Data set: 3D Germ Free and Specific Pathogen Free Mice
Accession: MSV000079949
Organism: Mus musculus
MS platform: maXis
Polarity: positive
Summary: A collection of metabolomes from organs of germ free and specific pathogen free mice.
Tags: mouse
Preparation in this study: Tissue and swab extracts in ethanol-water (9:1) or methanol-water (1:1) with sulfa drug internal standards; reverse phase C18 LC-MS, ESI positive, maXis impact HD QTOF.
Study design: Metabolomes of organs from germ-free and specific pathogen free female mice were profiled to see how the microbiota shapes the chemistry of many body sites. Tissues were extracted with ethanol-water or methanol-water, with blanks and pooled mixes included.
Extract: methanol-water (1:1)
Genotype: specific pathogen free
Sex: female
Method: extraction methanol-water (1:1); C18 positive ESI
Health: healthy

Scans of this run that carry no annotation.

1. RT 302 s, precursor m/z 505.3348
++++ (above 50% of base peak): 505.3302
++ (5-20%): 123.1140	145.0213	181.0432	250.1324	304.1269	314.1574	323.8497	329.8621	337.1989	365.1884	370.1855	371.0465	377.2447	393.8675	403.0533	417.7919	469.0905

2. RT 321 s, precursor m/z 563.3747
++++ (above 50% of base peak): 563.3724
++ (5-20%): 131.0000	152.9791	199.1035	253.0865	259.0858	324.9232	374.9195	377.1591	392.1762	400.2042	408.8761	415.1827	420.8563	429.2042	430.8902	503.7094	507.1371

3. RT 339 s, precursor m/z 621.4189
++++ (above 50% of base peak): 621.4170
++ (5-20%): 80.9518	114.0395	263.0367	332.2237	337.0637	344.1588	359.2372	361.9551	413.2372	418.9993	467.2451	473.9722	492.7727	495.0965	509.1451	533.0253	543.0910

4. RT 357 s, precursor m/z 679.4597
++++ (above 50% of base peak): 679.4608
++ (5-20%): 117.0929	129.1094	132.0030	143.0885	198.8680	258.1108	267.9986	275.1990	278.9811	298.7321	318.9775	339.2162	388.8960	501.7972	605.8577	615.7668	625.0802

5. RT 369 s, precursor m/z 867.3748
++++ (above 50% of base peak): 453.1672
+++ (20-50%): 454.1723	455.1648
++ (5-20%): 151.0064	210.2506	311.1868	333.2206	334.0302	429.8511	439.1908	453.2288	456.1772	511.5472	573.8000	595.8400	633.0926	708.8519	865.2706

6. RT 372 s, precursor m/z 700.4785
++++ (above 50% of base peak): 268.2649
+++ (20-50%): 286.2717	437.1960
++ (5-20%): 82.0213	117.9940	120.0869	136.0071	194.9326	251.2529	269.2680	284.1718	288.1295	302.0504	438.2060	544.9783	640.9855	641.3428	667.1146

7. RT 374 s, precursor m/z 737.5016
++++ (above 50% of base peak): 737.4980
+++ (20-50%): 437.1935
++ (5-20%): 136.0139	150.9722	264.1628	266.2346	305.0145	309.2297	321.1006	349.2329	365.8378	384.9080	438.2015	439.1850	552.1755	568.2282	596.1651	668.2078

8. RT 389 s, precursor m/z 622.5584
++++ (above 50% of base peak): 322.2703
+++ (20-50%): 323.2754
++ (5-20%): 137.0034	225.1660	261.1605	261.9964	282.2794	320.2325	324.2647	325.2753	326.2867	343.1345	385.1619	393.0315	442.9611	455.3339	475.9912	513.2847

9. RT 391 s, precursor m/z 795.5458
++++ (above 50% of base peak): 795.5422
++ (5-20%): 115.0798	117.0866	135.0004	184.0753	242.9783	251.1865	282.2780	361.0365	376.2642	461.0650	503.2993	567.0160	578.5287	616.2310	691.9965	747.0352	759.2823

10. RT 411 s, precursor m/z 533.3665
++++ (above 50% of base peak): 533.3657
++ (5-20%): 84.0810	173.0976	177.0190	219.9705	229.1237	299.1554	318.1656	345.2182	356.9842	357.1570	361.2068	371.1739	394.8148	404.7591	415.8925	427.2633	453.0971

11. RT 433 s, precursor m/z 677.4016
++++ (above 50% of base peak): 677.4022
+++ (20-50%): 184.0759
++ (5-20%): 87.0431	130.9957	169.1141	242.2865	308.9959	311.3091	328.9565	350.2408	381.2318	402.0880	408.8606	421.2281	422.8412	485.3700	543.0264	595.0743

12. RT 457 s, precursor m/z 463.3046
++++ (above 50% of base peak): 294.3175
+++ (20-50%): 312.3254
++ (5-20%): 97.1009	98.1123	116.9727	124.0133	176.0681	180.9763	241.2001	283.0034	284.8893	377.3102	383.1982	405.2350	433.1921	437.1980	448.3120	449.3136

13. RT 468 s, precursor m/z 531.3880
++++ (above 50% of base peak): 531.3870
++ (5-20%): 104.1122	106.9794	133.0835	149.0248	172.9957	212.8792	231.1351	270.9817	317.0179	345.3327	383.0155	384.3900	385.1864	454.4014	472.2171	483.7380	529.3377

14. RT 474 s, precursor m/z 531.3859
++++ (above 50% of base peak): 531.3875
++ (5-20%): 91.0003	117.0932	139.0774	145.0238	157.0631	174.8833	217.0352	233.1765	242.2789	270.9425	271.1454	283.2595	297.2607	309.2058	331.1488	449.1454	469.2414

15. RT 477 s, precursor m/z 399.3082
++++ (above 50% of base peak): 399.3055
++ (5-20%): 91.0552	135.0212	135.1136	164.9318	191.0251	222.1397	249.1838	252.1169	274.8236	295.1154	321.1828	327.6561	335.2305	347.2560	359.1808	359.2787	396.4595

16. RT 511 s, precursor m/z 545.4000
++++ (above 50% of base peak): 545.3997
++ (5-20%): 134.9796	166.0851	177.0083	194.1118	214.8995	224.0250	239.1452	300.1496	327.2280	353.2604	371.1343	376.9934	399.2984	483.2480	485.2733	503.3174	530.8292

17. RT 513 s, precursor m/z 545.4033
++++ (above 50% of base peak): 545.4034
++ (5-20%): 134.9843	187.1220	226.9563	232.0849	235.2054	280.2347	287.2293	294.3169	319.2301	319.2585	320.1755	325.2284	332.9778	399.2907	432.8985	457.2659	543.3915

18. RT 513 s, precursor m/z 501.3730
++++ (above 50% of base peak): 501.3749
++ (5-20%): 90.9756	101.0220	101.0400	107.0863	123.0104	153.1269	184.0701	285.8228	293.1654	313.2490	317.9599	344.9707	364.3341	369.3674	407.0338	434.1816	471.0600

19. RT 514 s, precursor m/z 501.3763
++++ (above 50% of base peak): 501.3753
++ (5-20%): 121.0189	133.0812	139.0305	157.0731	159.9888	176.9926	207.1353	218.0789	311.0646	327.2248	336.9727	372.1848	389.2419	439.3415	444.2844	457.2789	483.2441

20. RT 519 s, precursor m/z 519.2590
++++ (above 50% of base peak): 519.2596
++ (5-20%): 143.0173	149.1314	202.9083	206.1006	211.0960	241.0394	277.1317	299.0141	310.2724	318.0057	363.1699	419.2269	420.2410	440.2038	516.3508	517.3790	517.4449

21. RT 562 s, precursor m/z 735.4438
++++ (above 50% of base peak): 184.0718
++ (5-20%): 109.1011	126.0045	147.1208	186.0817	244.9808	370.1426	380.1916	382.3108	394.2415	435.2625	450.8099	497.9749	507.4189	577.3764	602.9106	714.5150	717.0571

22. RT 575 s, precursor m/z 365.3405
++++ (above 50% of base peak): 57.9455	109.0971	161.1334	164.9163	183.1836	184.1687	213.1893	234.0876	316.0023	324.3246	334.3100
+++ (20-50%): 155.1108	182.8878	363.2493

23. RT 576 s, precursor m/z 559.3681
++++ (above 50% of base peak): 559.3676
+++ (20-50%): 557.3818
++ (5-20%): 173.0921	199.0025	205.1199	227.1207	248.1678	257.0835	282.8258	293.2126	331.2565	346.7593	378.1904	429.4059	504.2403	507.9386	512.3430	538.3431

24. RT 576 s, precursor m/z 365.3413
++++ (above 50% of base peak): 87.0429	95.0859	109.1012	110.1042	123.1138	162.0518	182.1599	324.3271	329.3887
+++ (20-50%): 195.1793	226.9499	347.2370

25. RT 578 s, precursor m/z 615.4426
++++ (above 50% of base peak): 615.4410
++ (5-20%): 87.0430	117.0909	123.0411	140.0730	189.1122	199.0952	221.1186	240.1637	243.9926	284.8152	380.7930	393.3465	411.2997	421.2196	434.0942	568.8967	611.8815

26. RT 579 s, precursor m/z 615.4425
++++ (above 50% of base peak): 615.4457
++ (5-20%): 135.0073	158.9644	177.0083	261.0318	266.8383	278.9216	283.0099	284.3257	291.1876	313.2347	329.2519	331.0904	354.9698	364.2390	441.2763	522.7172	612.3488

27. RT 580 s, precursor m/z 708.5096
++++ (above 50% of base peak): 607.3900
+++ (20-50%): 495.2658	551.3245	552.3440	608.3990	663.4551	664.4543
++ (5-20%): 103.1004	262.1281	279.1772	279.2469	375.8246	418.1490	437.2225	496.2745	609.3885	705.4231	708.5182

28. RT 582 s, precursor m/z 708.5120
++++ (above 50% of base peak): 495.2619	551.3255	607.3893	663.4513
+++ (20-50%): 552.3278	553.3412	608.3898	664.4556
++ (5-20%): 108.0841	165.1692	310.8924	439.1978	443.9946	484.3145	496.2689	575.6825	609.3955	705.4545

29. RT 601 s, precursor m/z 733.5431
++++ (above 50% of base peak): 733.5445
+++ (20-50%): 184.0747
++ (5-20%): 87.0436	149.0127	153.9448	175.1279	177.0641	189.0168	203.1550	284.8124	371.2957	390.2780	423.3731	438.1966	593.4950	667.4180	730.0147	731.5430

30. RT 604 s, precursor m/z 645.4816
++++ (above 50% of base peak): 645.4893
++ (5-20%): 90.9755	117.0758	134.0160	137.0871	142.9555	175.0329	183.1299	242.2910	338.2324	338.2763	349.9578	351.2509	361.2632	432.1830	439.3284	522.1357	636.1074

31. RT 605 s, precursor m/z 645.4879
++++ (above 50% of base peak): 645.4904
++ (5-20%): 113.0989	125.0959	220.1591	221.1305	242.8452	264.2664	278.0791	279.3135	305.1120	311.2467	313.2735	337.2790	365.0476	382.2647	458.2652	643.4636	643.6400

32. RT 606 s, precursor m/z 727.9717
++++ (above 50% of base peak): 685.4340
+++ (20-50%): 686.4372
++ (5-20%): 687.4515	727.9666
+ (below 5%): 82.0338	87.0418	200.1199	204.1278	206.1406	229.1408	233.1915	261.1668	417.2433	461.3171	532.3050	678.5507	685.5825	704.4348

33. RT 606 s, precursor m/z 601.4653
++++ (above 50% of base peak): 601.4647
++ (5-20%): 79.0636	85.0297	107.9645	249.0711	255.0674	261.2186	270.9622	297.9912	303.8324	371.1693	380.1539	382.7706	443.1330	489.3506	516.3406	594.5220	599.4781

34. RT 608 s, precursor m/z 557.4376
++++ (above 50% of base peak): 557.4365
++ (5-20%): 75.0040	149.1339	162.0496	162.9060	190.9016	205.1117	217.1171	284.8189	383.1788	422.0404	507.2408	511.3905	514.9615	554.3571	554.4252	554.5938	555.4695

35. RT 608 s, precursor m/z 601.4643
++++ (above 50% of base peak): 601.4637
++ (5-20%): 87.0431	135.1160	172.1026	178.1236	180.1349	181.9456	210.9968	252.9794	292.8286	329.1945	355.1424	367.9514	383.3150	399.2391	467.4043	553.4163	598.3666

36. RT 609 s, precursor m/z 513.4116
++++ (above 50% of base peak): 513.4102
++ (5-20%): 132.1219	178.1632	185.8866	190.8766	221.1126	246.1615	257.2619	283.2587	284.8185	296.1884	336.8161	423.6790	471.0249	471.4047	506.9000	510.5656	511.3764

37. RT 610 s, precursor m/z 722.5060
++++ (above 50% of base peak): 685.4370
+++ (20-50%): 87.0457
++ (5-20%): 117.1037	145.0875	149.0245	203.1303	261.1651	309.3206	357.7766	371.2413	429.3773	481.1263	575.3629	607.3826	632.4475	686.4262	707.4818	719.4730

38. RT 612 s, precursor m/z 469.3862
++++ (above 50% of base peak): 469.3866
++ (5-20%): 89.0613	106.0828	113.0947	133.0857	173.0558	255.2514	270.8311	277.3206	292.2777	297.9120	298.2415	344.7381	401.8807	407.2584	416.1357	452.3315	463.7884

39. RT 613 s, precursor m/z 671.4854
++++ (above 50% of base peak): 671.4801
+++ (20-50%): 669.4351
++ (5-20%): 95.0861	123.0743	190.8990	313.2596	322.9917	332.9307	335.2117	339.0374	375.9831	441.3143	498.7968	506.0819	585.0500	646.9276	669.9344	669.9546

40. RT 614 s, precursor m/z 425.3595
++++ (above 50% of base peak): 425.3574
++ (5-20%): 126.9660	147.1186	149.1047	174.0062	176.0654	181.0832	184.8895	184.9718	241.1383	283.0936	293.2878	331.3148	370.9314	385.1735	403.4801	422.3751	423.4584

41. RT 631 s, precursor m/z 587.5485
++++ (above 50% of base peak): 587.5473
++ (5-20%): 132.9917	229.1477	239.0501	248.8608	282.2868	284.8055	294.9824	344.7825	421.2282	428.9207	471.0860	492.2921	521.9636	522.3152	530.9853	565.9095	585.4748

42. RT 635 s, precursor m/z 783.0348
++++ (above 50% of base peak): 87.0449	203.1264	783.0363
+++ (20-50%): 66.9762	118.0960	200.1193	206.1435	255.7247	258.1651	316.2000	341.1783	391.2639	431.3530	457.0193	458.3036	488.3172	671.4805	779.5119

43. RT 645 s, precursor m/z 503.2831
++++ (above 50% of base peak): 503.2826
+++ (20-50%): 284.8186	457.2736
++ (5-20%): 90.9793	151.1457	168.0776	184.8895	184.9826	185.8840	216.9177	226.9741	321.1862	339.1506	385.2631	399.2386	457.3591	458.2614	501.2367

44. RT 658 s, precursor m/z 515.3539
++++ (above 50% of base peak): 515.3545
+++ (20-50%): 411.2919
++ (5-20%): 135.0074	146.9113	167.0113	176.0655	232.9579	247.0546	284.2762	318.7880	318.8253	336.8157	337.8014	372.2497	383.7977	415.7951	439.6746	475.3625

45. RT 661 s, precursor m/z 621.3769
++++ (above 50% of base peak): 313.1783	553.3937	619.3668
+++ (20-50%): 314.1818	315.1727	574.3884	619.4421
++ (5-20%): 198.9829	263.1928	264.1950	312.1756	313.2314	353.3195	399.2107	487.3200	496.3352	554.3845	617.8947

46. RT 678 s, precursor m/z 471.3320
++++ (above 50% of base peak): 471.3289
++ (5-20%): 80.9538	106.9715	115.0802	144.9308	148.9936	162.0501	174.0514	176.0660	196.8640	208.8817	213.1379	241.1206	244.1551	284.2731	343.2211	425.3109	469.3982

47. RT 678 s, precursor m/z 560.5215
++++ (above 50% of base peak): 226.9510	230.9846	560.5195
+++ (20-50%): 158.9675	162.0475	190.9653	208.8961	216.9218	253.9042	312.0303	319.2275	335.2498	367.2512	421.2579	433.2597	481.7826	557.4312	558.7339

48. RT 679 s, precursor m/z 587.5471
++++ (above 50% of base peak): 587.5482
++ (5-20%): 80.9491	82.9457	87.0469	160.0392	212.0767	218.9076	226.9506	295.9120	316.0243	318.2119	336.1925	368.7873	369.1653	472.3384	562.0578	565.9289	569.2676

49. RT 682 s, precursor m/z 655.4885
++++ (above 50% of base peak): 655.4866
+++ (20-50%): 344.9666
++ (5-20%): 162.0469	179.0904	184.8852	216.9279	241.2184	242.8451	255.9821	282.0776	285.2414	307.8889	321.2239	335.2630	344.1364	494.3224	549.4836	588.5357

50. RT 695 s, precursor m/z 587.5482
++++ (above 50% of base peak): 587.5472
++ (5-20%): 90.9775	123.0434	162.0496	168.8919	203.0614	204.9295	206.7691	216.9237	218.9192	226.9480	298.9662	318.9886	357.1531	408.1454	517.1877	529.3786	545.3588

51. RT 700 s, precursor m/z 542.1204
++++ (above 50% of base peak): 542.1191
+++ (20-50%): 134.0233	151.0460	155.1411	176.0686	184.8913	237.0203	243.0535	256.2593	257.2683	264.2653	279.1616	282.2856	284.2973	291.9013	311.2934	383.0046	540.5406

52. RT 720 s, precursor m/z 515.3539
++++ (above 50% of base peak): 515.3566
+++ (20-50%): 172.9807	469.3236	507.2744	513.4118
++ (5-20%): 120.9931	180.1144	185.1512	208.8878	283.2656	295.1783	325.0757	371.2358	497.1002	497.2332	507.3192	513.2339	513.3389

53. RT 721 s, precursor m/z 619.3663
++++ (above 50% of base peak): 619.3656
++ (5-20%): 120.9888	124.9320	125.0587	154.9978	251.0964	283.0147	317.1890	389.8318	431.2146	503.2931	503.3243	514.9727	561.3038	583.3901	595.3242	617.3976	617.5377

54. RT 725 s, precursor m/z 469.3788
++++ (above 50% of base peak): 84.9641	162.9957	175.0313	176.0637	242.1655	287.1726	320.1132	425.2913	469.3795
+++ (20-50%): 51.9351	82.9460	130.9691	196.0175	230.0857	273.1043	408.9913	420.0520	423.8781

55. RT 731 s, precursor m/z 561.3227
++++ (above 50% of base peak): 559.3809	559.5128	561.3250
+++ (20-50%): 90.9763
++ (5-20%): 158.9611	162.0472	176.0633	214.0093	278.9424	281.2279	328.0098	376.9290	412.2893	503.3322	515.3304	516.3135	553.9165	559.5872

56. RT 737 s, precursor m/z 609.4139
++++ (above 50% of base peak): 609.4141
++ (5-20%): 90.9752	135.0031	158.9624	204.9812	216.9242	341.1900	356.0615	358.9706	369.2052	371.1544	429.0409	442.2259	539.3372	561.3658	573.0450	588.4048	594.0478

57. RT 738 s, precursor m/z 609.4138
++++ (above 50% of base peak): 609.4130
++ (5-20%): 95.0937	134.9979	158.9694	184.8934	216.9236	245.9714	308.0320	371.1583	426.9424	465.0174	469.1029	524.4229	538.9987	571.0656	588.3960	607.5062	607.5767

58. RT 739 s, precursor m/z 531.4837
++++ (above 50% of base peak): 531.4839
+++ (20-50%): 158.9642	184.8853	226.9469
++ (5-20%): 90.9772	106.9628	120.9881	132.9867	134.0183	136.9986	176.0680	196.9804	216.9177	217.9524	419.2636	421.4236	443.8732	495.2909

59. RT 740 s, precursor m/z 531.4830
++++ (above 50% of base peak): 531.4821
++ (5-20%): 90.9784	134.9997	158.9640	162.0494	162.9971	226.9521	227.9634	239.9049	251.1202	276.9132	298.1278	351.2120	380.9054	396.9857	463.3598	524.9509	529.2545

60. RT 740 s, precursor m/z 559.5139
++++ (above 50% of base peak): 559.5135
++ (5-20%): 80.9499	148.9833	163.0022	199.0363	226.9474	250.8903	264.0529	285.2682	308.2901	310.3003	330.8444	394.1510	424.4240	424.8459	514.2708	515.3165	557.4696
